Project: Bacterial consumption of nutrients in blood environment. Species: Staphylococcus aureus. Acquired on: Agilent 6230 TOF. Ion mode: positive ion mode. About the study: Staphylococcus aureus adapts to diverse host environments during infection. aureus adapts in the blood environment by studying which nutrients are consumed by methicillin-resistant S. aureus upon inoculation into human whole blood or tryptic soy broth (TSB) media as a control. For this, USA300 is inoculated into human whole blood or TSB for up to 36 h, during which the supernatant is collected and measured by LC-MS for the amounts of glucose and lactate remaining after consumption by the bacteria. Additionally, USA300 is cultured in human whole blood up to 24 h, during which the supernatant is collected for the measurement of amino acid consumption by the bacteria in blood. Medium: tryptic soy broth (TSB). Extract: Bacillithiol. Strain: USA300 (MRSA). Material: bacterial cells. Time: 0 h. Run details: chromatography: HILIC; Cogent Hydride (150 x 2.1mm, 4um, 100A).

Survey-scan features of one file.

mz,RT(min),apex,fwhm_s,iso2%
316.977,16.49,8.3e3,45,-
322.191,16.51,2.0e4,20,-
219.056,16.51,8.8e3,35,-
339.210,16.51,7.6e3,92,-
251.113,16.54,1.2e4,29,-
115.080,16.54,1.2e4,41,-
158.993,16.56,1.5e4,9,-
248.083,16.56,1.2e4,21,-
189.064,16.56,7.5e3,7,-
237.104,16.58,1.5e4,23,-
313.995,16.58,1.2e4,10,-
199.089,16.58,1.1e4,24,-
182.085,16.59,1.8e4,35,-
322.185,16.59,1.7e4,10,-
263.181,16.59,7.1e3,15,-
352.957,16.61,9.6e3,28,-
175.032,16.63,1.0e4,16,-
279.094,16.64,1.1e4,9,-
127.069,16.66,3.2e4,30,-
132.069,16.66,1.3e4,10,-
248.078,16.66,1.2e4,11,-
142.072,16.66,8.3e3,7,-
251.111,16.68,1.2e4,7,-
272.103,16.68,1.1e4,10,-
311.151,16.68,8.8e3,6,-
413.241,16.68,7.8e3,9,-
160.177,16.71,2.3e4,16,-
172.082,16.71,8.1e3,6,-
249.091,16.73,1.1e4,35,-
273.079,16.73,1.1e4,29,-
204.026,16.73,9.5e3,23,-
218.152,16.73,8.4e3,7,-
399.251,16.73,8.4e3,9,-
254.102,16.73,7.1e3,8,-
262.087,16.74,1.4e4,63,-
216.077,16.74,1.0e4,19,-
352.960,16.74,9.1e3,21,-
235.130,16.78,9.5e3,8,-
154.071,16.78,7.2e3,65,-
233.058,16.79,1.9e4,12,-
322.191,16.79,1.8e4,4,-
285.111,16.79,1.4e4,27,-
272.100,16.79,1.1e4,49,-
126.568,16.79,7.2e3,12,-
158.009,16.81,1.2e4,78,-
121.554,16.81,9.3e3,8,-
209.185,16.81,8.6e3,6,-
200.011,16.83,2.4e4,27,-
134.084,16.83,2.2e4,28,-
171.075,16.83,1.3e4,17,-
277.099,16.83,9.7e3,24,-
218.049,16.83,7.1e3,17,-
92.067,16.86,1.7e4,243,-
276.084,16.86,9.3e3,17,-
221.116,16.88,2.5e4,10,-
160.174,16.88,2.2e4,10,-
248.080,16.89,1.2e4,14,-
215.108,16.91,1.7e4,38,-
287.091,16.91,1.2e4,36,-
199.090,16.91,1.1e4,7,-
369.066,16.93,7.1e3,29,-
115.081,16.94,1.2e4,9,-
352.954,16.94,9.4e3,8,-
132.089,16.96,1.6e4,13,-
171.080,16.98,1.4e4,9,-
192.063,16.98,1.1e4,12,-
362.980,16.98,8.4e3,9,-
307.121,16.99,1.2e4,97,-
251.113,17.01,1.5e4,13,-
147.004,17.01,7.4e3,19,-
172.086,17.03,9.8e3,13,-
212.098,17.03,9.1e3,41,-
316.977,17.03,8.5e3,91,-
322.191,17.04,1.9e4,6,-
248.085,17.04,1.3e4,13,-
412.963,17.04,7.2e3,62,-
250.178,17.04,7.1e3,124,-
171.076,17.06,1.4e4,10,-
279.094,17.06,1.2e4,15,-
352.959,17.06,8.6e3,9,-
235.164,17.06,7.9e3,36,-
262.088,17.08,1.4e4,13,-
312.149,17.08,7.4e3,31,-
241.081,17.09,3.2e4,6,-
192.066,17.09,1.1e4,10,-
229.052,17.11,2.0e4,415,-
132.090,17.11,1.5e4,13,-
76.039,17.13,1.9e4,29,-
115.081,17.13,1.3e4,7,-
212.101,17.13,9.3e3,21,-
345.011,17.13,7.3e3,33,-
178.116,17.14,9.3e3,23,-
297.141,17.14,7.3e3,12,-
213.109,17.16,1.8e4,110,-
142.069,17.16,1.1e4,87,-
189.062,17.16,9.0e3,29,-
216.078,17.16,8.9e3,17,-
345.016,17.16,7.4e3,14,-
240.118,17.18,7.3e3,30,-
153.073,17.19,1.1e4,260,-
